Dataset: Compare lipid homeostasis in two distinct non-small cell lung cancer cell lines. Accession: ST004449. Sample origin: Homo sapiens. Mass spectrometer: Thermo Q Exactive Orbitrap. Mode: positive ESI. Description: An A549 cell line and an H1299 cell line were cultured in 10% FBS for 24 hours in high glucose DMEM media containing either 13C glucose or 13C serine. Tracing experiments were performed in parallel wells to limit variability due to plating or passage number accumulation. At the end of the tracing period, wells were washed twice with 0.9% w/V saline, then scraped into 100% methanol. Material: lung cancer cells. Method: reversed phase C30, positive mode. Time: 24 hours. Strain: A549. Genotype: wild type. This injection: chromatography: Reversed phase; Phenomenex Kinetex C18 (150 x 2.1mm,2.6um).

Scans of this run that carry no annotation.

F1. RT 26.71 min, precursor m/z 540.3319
[53.6831] 81, [60.2144] 68, [77.6543] 86, [93.8076] 90, [110.7409] 86, [121.0818] 88, [123.4698] 82, [216.2146] 91, [271.5886] 84, [272.2614] 100

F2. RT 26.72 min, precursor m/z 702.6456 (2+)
[81.0697] 4, [91.9916] 3, [95.0853] 4, [105.0698] 37, [106.0732] 9, [117.0696] 21, [118.0733] 4, [122.0963] 6, [131.0855] 24, [132.0884] 6, [143.0857] 3, [145.1013] 8, [146.1044] 3, [159.1168] 3, [173.1320] 3, [187.1481] 4, [201.1635] 3, [355.2987] 13, [356.3030] 15, [358.3097] 16, [367.2986] 4, [368.3042] 7, [375.3374] 3, [384.3256] 83, [385.3288] 100, [401.3524] 38, [402.3553] 46, [666.6008] 12

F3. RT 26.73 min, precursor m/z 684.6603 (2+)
[100.1121] 29, [101.1155] 10, [105.0698] 54, [106.0730] 12, [117.0698] 22, [117.1383] 7, [118.0732] 7, [122.0964] 7, [131.0855] 35, [132.0889] 7, [145.1016] 10, [157.1015] 5, [355.2969] 11, [356.3029] 15, [365.3576] 8, [366.3622] 9, [368.3018] 9, [381.3818] 9, [382.3868] 30, [383.3906] 35, [384.3252] 81, [384.3928] 19, [385.3292] 100, [386.3418] 19, [401.3528] 24, [402.3545] 23, [648.6369] 45, [666.5941] 5

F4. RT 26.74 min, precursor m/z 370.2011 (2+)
[50.6027] 1, [58.0654] 1, [59.6700] 1, [70.0652] 3, [72.8578] 1, [73.3343] 1, [84.0809] 8, [86.0599] 4, [107.0490] 4, [110.0597] 2, [110.0967] 1, [128.0705] 3, [133.0638] 2, [139.1685] 1, [145.0649] 2, [163.0745] 2, [198.1863] 2, [198.2037] 2, [199.1891] 5, [216.1023] 2, [216.2145] 2, [310.1432] 2, [324.3262] 2, [325.3295] 10, [328.1541] 9, [352.1903] 3, [356.5860] 1, [370.2008] 100

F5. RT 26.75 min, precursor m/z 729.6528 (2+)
[95.0855] 4, [105.0699] 61, [117.0696] 20, [122.0966] 7, [131.0853] 32, [145.1012] 12, [159.1160] 5, [173.1325] 5, [187.1490] 4, [201.1640] 6, [215.1796] 4, [238.4491] 4, [286.2177] 4, [355.2990] 9, [367.2985] 7, [383.3280] 10, [384.2762] 5, [384.3257] 100, [385.3291] 18, [386.3408] 39, [387.3432] 6, [395.3307] 5, [401.3522] 48, [402.3553] 9, [403.3656] 9, [412.3565] 64, [429.3834] 34, [693.6260] 9

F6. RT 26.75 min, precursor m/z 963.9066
[67.9948] 2, [83.0856] 3, [100.1120] 39, [103.1436] 2, [117.1384] 4, [121.1532] 2, [216.0373] 2, [364.3566] 24, [381.3836] 100, [469.3252] 2, [543.2345] 2, [645.6281] 79

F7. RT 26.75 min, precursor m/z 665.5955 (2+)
[55.0544] 2, [83.0854] 4, [95.0857] 2, [100.1120] 95, [105.0698] 3, [109.1009] 2, [117.1385] 19, [121.1013] 1, [135.3491] 1, [149.1334] 1, [203.0090] 1, [215.3529] 1, [262.9388] 1, [364.3562] 23, [366.3721] 22, [381.3834] 100, [383.3991] 96, [383.4368] 1, [383.4517] 1, [384.3259] 4, [497.8392] 1, [543.1689] 1, [647.6443] 68

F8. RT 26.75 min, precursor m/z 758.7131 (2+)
[58.0653] 10, [74.0963] 100, [76.0164] 3, [77.4505] 4, [81.0698] 3, [84.0830] 3, [87.9144] 3, [105.0698] 34, [117.0694] 9, [121.0976] 4, [121.2834] 3, [121.2934] 4, [123.7471] 3, [131.0857] 5, [138.7029] 4, [145.1008] 4, [318.7289] 4, [355.2991] 4, [358.1723] 4, [384.3258] 54, [386.3404] 14, [401.3504] 27, [403.3654] 5, [414.3720] 62, [431.3983] 15, [485.0320] 4, [665.5983] 5, [699.2423] 4

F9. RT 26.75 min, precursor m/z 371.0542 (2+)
[55.0543] 1, [57.0700] 4, [70.8130] 1, [71.0855] 6, [73.0469] 1, [84.0809] 1, [91.0568] 1, [101.0596] 12, [111.0440] 17, [116.9678] 49, [118.9835] 3, [119.0506] 1, [129.0545] 22, [134.9784] 2, [147.0650] 13, [152.9885] 2, [159.0151] 3, [184.8560] 4, [192.8976] 2, [195.0360] 100, [200.2814] 1, [226.9033] 1, [268.9495] 7, [285.0111] 1, [310.9959] 8, [325.3295] 3, [329.0068] 5, [371.0573] 2

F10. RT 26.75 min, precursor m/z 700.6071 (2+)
[55.0179] 11, [89.0054] 12, [105.0698] 100, [106.0733] 15, [115.0222] 9, [117.0699] 19, [122.0963] 20, [131.0853] 18, [132.0891] 9, [143.0159] 14, [151.5885] 8, [210.2551] 8, [288.1514] 9, [292.7645] 8, [348.1803] 8, [355.2987] 9, [356.3055] 8, [382.3105] 13, [383.3133] 13, [384.3262] 64, [385.3271] 45, [386.3399] 62, [399.3400] 18, [400.3470] 9, [401.3531] 32, [402.3564] 24, [403.3698] 11, [664.5869] 12

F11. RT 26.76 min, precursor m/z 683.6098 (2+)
[55.0545] 3, [83.0855] 6, [95.0854] 5, [100.1120] 57, [101.1152] 15, [105.0698] 35, [117.0697] 16, [117.1385] 10, [121.1012] 3, [122.0965] 5, [131.0853] 22, [143.0860] 4, [145.1012] 8, [159.1166] 4, [173.1327] 3, [187.1482] 3, [355.2987] 12, [364.3560] 10, [365.3603] 18, [366.3635] 10, [367.2992] 4, [381.3834] 37, [382.3864] 78, [383.3899] 52, [384.3256] 100, [386.3402] 6, [401.3523] 29, [647.6346] 82

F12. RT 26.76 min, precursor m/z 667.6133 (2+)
[83.0855] 5, [91.9912] 4, [95.0854] 6, [100.1119] 48, [101.1151] 15, [105.0697] 77, [109.1010] 4, [117.0694] 13, [117.1384] 10, [122.0960] 11, [131.0853] 18, [145.1007] 7, [355.2980] 6, [364.3562] 6, [365.3594] 7, [366.3653] 6, [367.3744] 10, [368.3784] 6, [381.3850] 13, [382.3861] 27, [383.3935] 31, [384.3255] 47, [384.4004] 35, [385.4052] 25, [386.3408] 100, [401.3532] 5, [403.3675] 4, [649.6499] 48

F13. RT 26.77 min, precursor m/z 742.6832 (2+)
[54.9001] 5, [58.0653] 83, [58.9946] 6, [62.1423] 5, [72.8382] 6, [74.0964] 11, [103.0534] 7, [104.7456] 6, [105.0699] 41, [111.1463] 6, [118.3630] 6, [119.7056] 6, [131.0853] 8, [166.4243] 7, [233.3690] 7, [272.3958] 8, [289.7250] 7, [313.0422] 8, [355.2983] 8, [384.3257] 60, [386.3416] 100, [401.3519] 32, [402.2423] 9, [403.3665] 27, [499.8562] 8

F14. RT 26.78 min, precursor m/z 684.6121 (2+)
[81.0696] 5, [100.1119] 32, [101.1153] 13, [105.0698] 58, [106.0731] 13, [117.0698] 27, [117.1384] 6, [118.0732] 5, [131.0857] 32, [132.0890] 9, [145.1012] 11, [157.1008] 7, [159.1163] 6, [355.3004] 7, [356.3018] 12, [365.3609] 10, [366.3640] 9, [381.3837] 11, [382.3868] 35, [383.3893] 44, [384.3257] 76, [384.3928] 19, [385.3286] 100, [386.3407] 16, [401.3539] 16, [402.3550] 33, [646.6341] 6, [648.6377] 50

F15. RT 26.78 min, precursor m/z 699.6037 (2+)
[57.0701] 6, [95.0848] 6, [105.0006] 8, [105.0698] 87, [109.9877] 5, [117.0698] 16, [122.0962] 20, [131.0855] 26, [143.0853] 9, [145.1009] 8, [157.1012] 6, [159.1168] 7, [187.1487] 8, [355.2994] 17, [365.2823] 8, [367.3012] 6, [382.3097] 33, [384.2761] 5, [384.3257] 100, [399.3357] 31, [400.3167] 14, [400.3632] 23, [401.3521] 38, [417.3452] 17, [617.4954] 6, [663.5789] 13, [681.5949] 8, [695.8347] 6

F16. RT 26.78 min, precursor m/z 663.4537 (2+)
[55.3271] 2, [57.0700] 5, [62.8017] 3, [74.0492] 3, [100.1120] 34, [106.8554] 3, [117.1384] 7, [117.6857] 3, [142.9689] 3, [258.2824] 3, [327.0780] 6, [364.3573] 13, [381.3839] 65, [383.1409] 16, [439.2029] 53, [495.2657] 100, [551.3274] 39, [574.5151] 3, [607.3883] 7, [645.6302] 21

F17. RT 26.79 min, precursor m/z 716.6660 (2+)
[60.0808] 2, [83.0852] 2, [91.9978] 4, [95.0852] 3, [105.0698] 48, [117.0698] 7, [122.0964] 6, [131.0854] 12, [145.1013] 5, [337.2898] 3, [355.2977] 8, [358.3096] 19, [369.3180] 2, [371.5195] 2, [372.3260] 4, [375.3382] 4, [384.3253] 65, [386.3409] 100, [387.3444] 7, [388.3464] 5, [401.3517] 30, [403.3672] 19, [405.3748] 2, [594.5471] 2, [639.5779] 3, [647.3171] 2, [667.6109] 8, [669.7753] 2

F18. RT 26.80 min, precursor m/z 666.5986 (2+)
[55.0545] 2, [57.0701] 1, [67.2546] 1, [83.0854] 5, [95.0852] 2, [100.1119] 100, [101.1153] 16, [102.7268] 2, [105.0699] 2, [117.0696] 2, [117.1384] 19, [118.1415] 4, [131.0852] 2, [136.2751] 1, [137.1323] 1, [310.1071] 1, [354.5706] 2, [364.3559] 15, [365.3600] 17, [366.3726] 12, [367.3767] 16, [381.3833] 49, [382.3865] 68, [383.3989] 53, [384.4019] 67, [385.3288] 4, [630.6318] 2, [648.6473] 88

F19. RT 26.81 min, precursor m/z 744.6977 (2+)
[58.0652] 3, [59.0606] 10, [60.0557] 6, [60.0809] 16, [105.0698] 42, [117.0694] 9, [120.0799] 3, [122.0963] 5, [131.0856] 14, [145.1012] 5, [187.1476] 3, [355.2974] 9, [367.2998] 4, [382.3095] 5, [384.3251] 73, [386.3410] 100, [399.3360] 5, [400.3587] 4, [401.3517] 35, [403.3674] 27, [414.3694] 4, [417.3446] 4, [482.8887] 2, [610.6487] 2, [663.5782] 5, [667.6152] 11, [681.5933] 2, [697.2344] 3

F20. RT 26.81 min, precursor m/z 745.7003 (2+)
[59.0492] 5, [59.0606] 5, [60.0558] 4, [60.0809] 12, [97.1015] 4, [105.0698] 46, [106.0733] 8, [117.0698] 12, [122.0962] 9, [131.0854] 22, [143.0851] 5, [145.1012] 9, [173.1315] 5, [186.8257] 4, [355.2971] 10, [356.3047] 6, [367.3002] 5, [384.3253] 100, [385.3289] 35, [386.3409] 39, [387.3443] 46, [401.3526] 58, [402.3546] 14, [403.3664] 7, [404.3708] 10, [654.9697] 4, [665.5963] 17, [668.6120] 8

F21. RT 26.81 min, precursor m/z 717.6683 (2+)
[95.0855] 5, [105.0698] 100, [106.0731] 5, [109.1009] 6, [117.0698] 19, [120.0807] 6, [122.0964] 23, [131.0853] 28, [143.0853] 5, [145.1012] 10, [171.1166] 5, [355.3004] 14, [356.3022] 6, [367.2977] 5, [372.3251] 24, [382.3090] 21, [384.3255] 90, [385.3285] 29, [386.3420] 29, [387.3443] 33, [399.3365] 19, [400.3194] 13, [401.3521] 30, [402.3549] 11, [403.3671] 6, [404.3700] 7, [417.3474] 29, [663.5784] 7

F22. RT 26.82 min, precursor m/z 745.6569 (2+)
[59.0603] 4, [60.0809] 12, [91.9915] 5, [105.0698] 40, [106.0733] 6, [117.0696] 10, [122.0964] 8, [131.0853] 15, [132.0892] 3, [143.0855] 5, [145.1008] 8, [201.1628] 4, [227.9480] 3, [355.2988] 12, [356.3061] 4, [384.3256] 100, [385.3287] 30, [386.3406] 35, [387.3444] 45, [401.3524] 48, [402.3566] 15, [403.3683] 9, [404.3707] 12, [508.4335] 3, [665.5972] 15, [668.6086] 9, [695.8318] 4, [765.0001] 3

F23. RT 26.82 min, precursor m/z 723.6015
[53.0782] 2, [59.0492] 2, [59.0607] 2, [91.9906] 2, [115.0756] 2, [212.7996] 2, [356.1120] 2, [409.0557] 3, [541.8528] 2, [596.8636] 2, [598.2674] 3, [723.6003] 100

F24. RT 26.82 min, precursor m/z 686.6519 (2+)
[81.0697] 3, [91.9978] 3, [95.0852] 3, [97.1012] 3, [105.0697] 81, [106.0730] 16, [117.0696] 13, [118.0732] 4, [122.0962] 9, [131.0856] 17, [132.0886] 4, [143.0857] 3, [145.1013] 7, [173.1317] 3, [187.1480] 3, [355.2975] 6, [356.3035] 8, [368.3008] 3, [384.3253] 36, [385.2782] 2, [385.3286] 52, [386.3411] 84, [387.3443] 100, [401.3513] 11, [402.3556] 15, [403.3690] 11, [404.3703] 14, [668.6122] 4

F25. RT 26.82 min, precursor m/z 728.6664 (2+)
[59.0604] 4, [66.1512] 3, [66.1735] 4, [94.4698] 4, [105.0697] 33, [117.0697] 16, [131.0855] 20, [134.0922] 4, [144.0847] 4, [144.2528] 5, [145.1006] 6, [153.7015] 4, [182.4395] 4, [243.5058] 4, [305.4676] 4, [330.7697] 4, [355.2995] 10, [376.7695] 5, [382.3856] 8, [384.3257] 100, [385.3276] 5, [386.3418] 40, [401.3512] 49, [403.3637] 7, [554.1555] 5, [607.2545] 5, [740.2021] 5

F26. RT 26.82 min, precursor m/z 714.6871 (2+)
[58.0652] 4, [69.0699] 3, [71.0855] 2, [105.0698] 73, [106.0730] 5, [117.0697] 4, [122.0964] 9, [131.0853] 7, [145.1012] 3, [145.6733] 2, [185.1325] 2, [263.7043] 2, [271.8316] 2, [279.2280] 3, [355.2973] 5, [358.3080] 2, [375.3373] 3, [384.3249] 17, [385.3269] 16, [386.3412] 100, [387.3447] 6, [401.3529] 5, [402.3557] 4, [403.3674] 19, [414.3728] 28, [415.3760] 34, [431.3955] 3, [432.4013] 4

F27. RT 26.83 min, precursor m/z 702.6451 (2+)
[95.0854] 3, [105.0697] 31, [106.0730] 6, [117.0696] 16, [118.0735] 5, [120.0807] 2, [122.0963] 5, [131.0855] 20, [132.0887] 7, [143.0853] 4, [145.1009] 9, [157.1009] 2, [159.1168] 3, [173.1320] 4, [187.1489] 4, [201.1637] 3, [215.1789] 3, [355.2990] 11, [356.3016] 12, [358.3102] 13, [367.2985] 4, [368.3013] 4, [375.3364] 3, [384.3254] 77, [385.3287] 100, [401.3527] 33, [402.3551] 40, [666.5994] 13

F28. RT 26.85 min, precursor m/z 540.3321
[56.5258] 63, [57.3716] 58, [65.2421] 75, [81.4583] 70, [101.0597] 100, [109.0650] 76, [128.7686] 74, [154.4062] 71, [174.6839] 88, [355.8668] 98

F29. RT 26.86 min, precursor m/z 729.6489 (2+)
[91.0540] 4, [91.9914] 6, [95.0857] 5, [105.0697] 50, [109.1012] 4, [117.0696] 28, [122.0963] 7, [131.0855] 33, [143.0853] 5, [145.1007] 16, [159.1165] 5, [173.1321] 7, [187.1475] 7, [195.1175] 5, [201.1641] 9, [283.2057] 4, [355.2984] 10, [383.3297] 11, [384.3255] 100, [385.3276] 16, [386.3409] 29, [387.3454] 4, [401.3521] 41, [402.3565] 9, [403.3688] 7, [412.3565] 64, [429.3833] 26, [693.6267] 9

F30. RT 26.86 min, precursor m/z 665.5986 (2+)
[55.0545] 3, [59.0493] 1, [83.0854] 4, [91.9977] 2, [95.0858] 1, [97.1009] 1, [100.1120] 100, [105.0700] 2, [109.1014] 2, [117.0703] 2, [117.1385] 21, [131.0858] 2, [245.2266] 1, [276.9779] 1, [364.3568] 24, [366.3725] 21, [381.3834] 99, [383.3990] 91, [384.3250] 3, [495.6477] 1, [647.6444] 66

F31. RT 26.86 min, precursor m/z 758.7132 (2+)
[57.1497] 3, [58.0653] 11, [68.1586] 3, [74.0964] 100, [77.2121] 3, [80.2430] 3, [84.3912] 3, [94.7415] 4, [105.0698] 32, [117.0699] 11, [122.0956] 6, [122.2611] 4, [131.0854] 11, [145.1019] 4, [214.7444] 4, [355.2990] 5, [356.1575] 4, [384.3258] 61, [386.3395] 17, [401.3529] 24, [414.3723] 55, [431.4019] 7, [523.3011] 4, [667.9741] 4, [696.9451] 4

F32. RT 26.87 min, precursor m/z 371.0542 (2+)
[55.0543] 1, [57.0700] 5, [71.0855] 6, [84.0806] 2, [91.0572] 2, [101.0597] 11, [111.0438] 13, [116.9678] 45, [118.9837] 4, [129.0546] 19, [134.9783] 2, [147.0650] 12, [158.3955] 1, [159.0141] 2, [184.8561] 4, [192.8974] 2, [195.0358] 100, [199.1879] 2, [209.9696] 1, [218.4803] 1, [268.2619] 2, [268.9488] 7, [285.0101] 2, [310.9952] 5, [325.3301] 3, [326.3315] 1, [329.0074] 3, [329.1539] 2

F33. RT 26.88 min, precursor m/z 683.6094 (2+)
[83.0854] 6, [95.0853] 5, [100.1119] 58, [101.1152] 16, [105.0697] 41, [117.0696] 18, [117.1383] 13, [118.1419] 4, [121.1007] 3, [122.0962] 5, [131.0853] 29, [143.0856] 4, [145.1012] 8, [187.1484] 3, [215.1792] 4, [355.2990] 13, [364.3550] 12, [365.3609] 17, [366.3636] 15, [367.2987] 4, [381.3833] 35, [382.3863] 79, [382.4356] 4, [383.3896] 57, [384.3254] 100, [386.3412] 7, [401.3518] 32, [647.6347] 80

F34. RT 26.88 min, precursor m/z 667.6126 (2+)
[81.0698] 3, [83.0856] 7, [95.0855] 4, [100.1119] 52, [101.1154] 14, [105.0697] 91, [109.1012] 3, [117.0698] 14, [117.1386] 8, [122.0964] 9, [131.0855] 18, [145.1014] 6, [355.3004] 10, [365.3601] 9, [366.3665] 9, [367.2976] 4, [367.3714] 9, [368.3787] 4, [381.3829] 14, [382.3869] 31, [383.3918] 35, [384.3261] 45, [384.4010] 32, [385.4059] 24, [386.3411] 100, [401.3501] 6, [403.3656] 7, [649.6509] 44

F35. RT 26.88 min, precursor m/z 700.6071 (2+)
[55.0179] 10, [89.0054] 7, [100.5746] 7, [105.0699] 100, [106.0732] 10, [117.0699] 15, [122.0968] 17, [131.0702] 7, [131.0854] 29, [143.0161] 18, [145.1015] 10, [206.9106] 7, [355.2991] 10, [374.3443] 7, [378.5596] 8, [382.3098] 12, [383.3140] 20, [384.3259] 53, [385.3290] 47, [386.3405] 61, [394.8148] 7, [399.3354] 15, [400.3246] 9, [401.3592] 31, [402.3572] 13, [417.3435] 8, [418.3464] 11, [664.5870] 14

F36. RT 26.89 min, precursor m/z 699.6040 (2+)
[57.0700] 5, [95.0855] 8, [105.0003] 5, [105.0698] 73, [117.0696] 17, [122.0964] 14, [131.0853] 28, [143.0853] 6, [145.1007] 11, [155.0860] 5, [159.1177] 6, [171.1167] 5, [187.1482] 5, [355.2988] 15, [365.2820] 7, [367.2995] 6, [382.3089] 33, [384.2766] 6, [384.3254] 100, [386.3377] 6, [399.3377] 26, [400.3127] 7, [400.3634] 19, [401.3525] 38, [417.3468] 16, [640.0519] 5, [663.5814] 11, [681.5860] 6

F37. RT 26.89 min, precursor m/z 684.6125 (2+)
[81.0700] 7, [95.0854] 6, [100.1118] 30, [101.1153] 12, [105.0697] 50, [106.0729] 9, [117.0696] 24, [118.0732] 7, [122.0963] 7, [131.0856] 28, [132.0882] 7, [145.1010] 11, [159.1168] 6, [355.2998] 9, [356.3025] 13, [367.2961] 6, [381.3824] 9, [382.3878] 33, [383.3887] 31, [384.3249] 80, [384.3918] 13, [385.3283] 100, [386.3414] 17, [401.3513] 18, [402.3565] 29, [646.6295] 6, [648.6387] 50, [666.5988] 6

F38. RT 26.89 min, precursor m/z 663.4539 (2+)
[57.0701] 7, [60.4935] 3, [68.9606] 3, [71.0229] 3, [82.8002] 2, [91.1373] 3, [100.1118] 38, [103.8269] 3, [107.9647] 3, [117.1382] 7, [171.2023] 3, [215.3539] 3, [229.8085] 3, [364.3579] 17, [381.3836] 63, [383.1417] 22, [439.2022] 66, [495.2651] 100, [551.3278] 39, [599.6700] 4, [607.3914] 10, [645.6310] 20, [684.5455] 4

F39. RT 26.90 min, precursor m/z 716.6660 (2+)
[59.0492] 3, [60.0808] 3, [94.0221] 2, [95.0857] 2, [105.0697] 56, [106.0726] 4, [117.0696] 9, [122.0963] 6, [131.0850] 15, [136.7063] 2, [145.1014] 4, [159.1164] 3, [173.1318] 2, [355.2990] 11, [358.3107] 18, [367.2980] 3, [372.3223] 6, [375.3356] 3, [384.3253] 62, [385.3280] 3, [386.3410] 100, [387.3436] 8, [388.3480] 3, [401.3530] 31, [403.3675] 22, [416.3729] 2, [639.5803] 3, [667.6111] 7

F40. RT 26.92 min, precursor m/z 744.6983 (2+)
[59.0605] 8, [60.0559] 5, [60.0810] 13, [71.0855] 2, [105.0698] 48, [117.0695] 10, [122.0963] 7, [131.0854] 13, [143.0859] 3, [145.1013] 5, [187.1473] 2, [201.1629] 2, [300.2320] 2, [355.2995] 11, [367.2995] 4, [382.3098] 7, [384.3258] 73, [386.3412] 100, [399.3362] 5, [400.3104] 2, [400.3581] 4, [401.3523] 32, [403.3684] 28, [414.3745] 3, [417.3455] 2, [663.5778] 2, [667.6089] 8, [697.5272] 2

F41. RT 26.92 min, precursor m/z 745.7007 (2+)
[59.0492] 3, [60.0559] 4, [60.0810] 16, [95.0856] 3, [105.0698] 47, [106.0732] 8, [117.0699] 9, [122.0962] 9, [131.0853] 17, [145.1008] 7, [157.1009] 6, [173.1312] 4, [211.7288] 3, [296.5532] 3, [355.2982] 10, [356.3000] 6, [367.3008] 5, [384.3255] 100, [385.3283] 34, [386.3412] 44, [387.3444] 52, [401.3533] 58, [402.3551] 13, [403.3657] 9, [404.3696] 10, [472.3501] 3, [665.5923] 15, [668.6114] 6

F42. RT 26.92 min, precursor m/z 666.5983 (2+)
[55.0545] 3, [57.0700] 3, [81.0699] 1, [83.0853] 5, [95.0855] 2, [97.1018] 2, [100.1119] 100, [101.1094] 2, [101.1153] 15, [105.0699] 3, [117.1385] 22, [118.1417] 4, [199.6922] 1, [364.3574] 11, [365.3596] 14, [366.3728] 10, [367.3758] 16, [381.3832] 46, [382.3864] 65, [383.3991] 52, [384.3268] 3, [384.4019] 64, [385.3281] 4, [610.4112] 1, [630.6340] 2, [648.6475] 71, [657.2134] 2, [677.6608] 2

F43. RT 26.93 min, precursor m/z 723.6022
[59.0493] 3, [59.0606] 5, [77.9153] 2, [139.9722] 2, [345.0155] 2, [355.7569] 2, [451.3356] 2, [626.2117] 2, [723.5997] 100

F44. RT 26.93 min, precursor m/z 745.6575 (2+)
[59.0492] 4, [59.0605] 6, [60.0556] 4, [60.0809] 12, [102.9242] 3, [105.0698] 41, [106.0734] 5, [117.0699] 9, [122.0962] 6, [131.0852] 13, [145.1009] 8, [215.1789] 3, [319.6699] 3, [355.2978] 12, [356.2968] 3, [367.3000] 6, [384.3256] 100, [385.3281] 33, [386.3405] 35, [387.3449] 53, [401.3528] 66, [402.3532] 15, [403.3678] 8, [404.3704] 11, [469.3624] 3, [665.5980] 15, [668.6182] 9, [697.8843] 4

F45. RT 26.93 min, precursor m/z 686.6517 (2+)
[81.0698] 3, [83.0853] 2, [95.0853] 4, [105.0697] 93, [106.0731] 18, [117.0697] 14, [118.0732] 4, [122.0964] 9, [131.0853] 16, [132.0889] 4, [143.0851] 3, [145.1010] 7, [146.1047] 3, [159.1163] 2, [173.1318] 2, [355.2997] 7, [356.3013] 7, [367.2967] 2, [368.3009] 3, [384.3253] 36, [385.3286] 49, [386.3409] 86, [387.3445] 100, [401.3518] 10, [402.3549] 14, [403.3679] 14, [404.3712] 18, [668.6147] 3

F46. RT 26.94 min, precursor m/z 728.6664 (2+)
[51.5852] 3, [54.3632] 3, [59.0497] 4, [60.0808] 4, [60.2295] 3, [65.8159] 3, [77.4741] 3, [100.1117] 4, [102.9544] 4, [105.0698] 37, [117.0702] 7, [122.0965] 8, [131.0856] 16, [145.1008] 11, [197.1304] 5, [204.8409] 5, [224.7057] 5, [224.7297] 4, [342.7593] 4, [355.2969] 14, [367.3005] 8, [384.3255] 100, [386.3414] 31, [401.3513] 47, [403.3671] 6, [443.7679] 4, [647.6234] 6

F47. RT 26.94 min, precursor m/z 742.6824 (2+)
[52.4764] 5, [58.0654] 76, [74.0964] 25, [83.0851] 6, [90.8067] 6, [91.5773] 5, [105.0700] 44, [117.0698] 7, [122.0966] 7, [131.0856] 7, [139.7054] 6, [165.1626] 7, [174.3528] 6, [215.2385] 9, [275.2616] 7, [355.8178] 6, [384.3251] 63, [386.3417] 100, [401.3512] 28, [403.3677] 25, [406.9939] 6, [556.9704] 7, [757.2189] 9

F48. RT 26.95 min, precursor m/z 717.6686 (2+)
[95.0854] 6, [105.0697] 100, [117.0698] 16, [122.0964] 25, [131.0853] 26, [143.0855] 8, [159.1169] 6, [173.1314] 5, [185.1320] 6, [355.2987] 13, [358.3091] 8, [359.3120] 6, [367.2963] 6, [372.3262] 22, [382.3099] 22, [384.3253] 93, [385.3288] 29, [386.3411] 34, [387.3443] 41, [399.3365] 23, [400.3205] 11, [401.3526] 42, [402.3536] 13, [403.3655] 6, [404.3706] 8, [417.3470] 28, [663.5778] 8, [681.5901] 6

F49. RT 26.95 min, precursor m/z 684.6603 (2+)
[100.1121] 29, [101.1154] 15, [105.0697] 60, [106.0732] 10, [117.0697] 22, [122.0963] 7, [131.0854] 33, [132.0888] 5, [143.0851] 7, [145.1012] 11, [159.1161] 6, [355.2996] 11, [356.3023] 12, [365.3618] 7, [366.3630] 9, [381.3837] 10, [382.3875] 30, [383.3893] 43, [384.3252] 71, [384.3911] 14, [385.3289] 100, [386.3422] 24, [387.3432] 6, [401.3533] 25, [402.3559] 26, [646.6291] 7, [648.6375] 42, [666.5988] 5

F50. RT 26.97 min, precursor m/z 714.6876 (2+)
[58.0653] 5, [95.0851] 3, [105.0698] 66, [106.0731] 7, [117.0701] 5, [120.6717] 2, [121.1007] 2, [122.0964] 7, [131.0855] 6, [161.1918] 2, [356.3012] 3, [358.3105] 4, [384.3250] 15, [385.3285] 16, [386.3412] 100, [387.3462] 4, [401.3524] 6, [402.3531] 2, [403.3677] 15, [413.3593] 3, [414.3728] 23, [415.3751] 27, [431.3963] 3, [432.4018] 6, [456.6315] 2, [474.2976] 2, [485.3316] 3, [654.6109] 3

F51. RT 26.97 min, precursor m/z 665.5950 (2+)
[55.0544] 3, [70.7796] 1, [81.0698] 2, [83.0854] 5, [85.1012] 1, [92.9655] 1, [95.0854] 2, [97.1015] 2, [100.1120] 100, [105.0697] 3, [109.1015] 1, [117.0695] 2, [117.1385] 20, [215.2890] 1, [230.5967] 1, [237.8890] 1, [279.5242] 1, [294.2799] 2, [364.3564] 24, [366.3723] 24, [381.3833] 97, [383.3989] 95, [383.4362] 2, [384.3234] 5, [503.7689] 1, [629.6345] 2, [647.6436] 61
